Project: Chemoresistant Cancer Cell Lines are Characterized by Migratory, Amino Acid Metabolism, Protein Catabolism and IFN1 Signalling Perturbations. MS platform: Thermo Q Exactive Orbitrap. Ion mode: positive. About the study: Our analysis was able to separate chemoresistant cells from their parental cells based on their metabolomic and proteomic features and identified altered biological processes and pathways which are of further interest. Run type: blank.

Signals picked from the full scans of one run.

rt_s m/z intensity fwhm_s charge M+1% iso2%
454 233.953 5.5e5 19 - - -
454 419.057 4.9e5 7 - - -
454 235.952 4.5e5 7 - - -
454 103.961 3.6e5 15 - - -
457 151.097 6.1e5 30 - - -
458 88.076 6.7e5 25 - - -
458 235.081 5.2e5 25 - - -
458 103.950 4.3e5 12 - - -
459 146.957 8.8e5 23 - - -
459 232.191 6.0e5 25 - - -
459 235.868 5.5e5 7 - - -
461 240.794 5.9e5 22 - - -
461 171.149 4.0e5 8 - - -
462 209.165 5.1e5 5 - - -
463 114.091 4.9e5 22 - - -
464 146.934 7.4e5 62 - - -
464 150.112 6.9e5 41 - - -
464 351.752 6.1e5 15 - - -
466 511.678 5.5e5 9 - - -
466 239.127 4.4e5 11 - - -
467 232.154 5.5e5 10 - - -
468 144.966 1.3e6 7 - - -
468 193.095 4.4e5 4 - - -
468 329.845 4.3e5 11 - - -
468 144.104 5.7e5 9 - - -
469 395.215 5.3e5 33 - - -
469 129.958 5.0e5 16 - - -
469 250.119 4.4e5 6 - - -
471 149.023 1.0e6 77 - - -
471 233.939 1.0e6 19 - - -
471 235.938 9.3e5 8 - - -
471 256.059 8.3e5 19 - - -
471 279.159 7.3e5 22 - - -
471 90.091 6.4e5 43 - - -
472 331.254 1.0e6 18 - - -
472 139.075 6.9e5 6 - - -
472 219.170 6.6e5 9 - - -
472 682.521 4.8e5 8 - - -
473 249.185 5.3e5 28 - - -
473 170.117 3.6e5 8 - - -
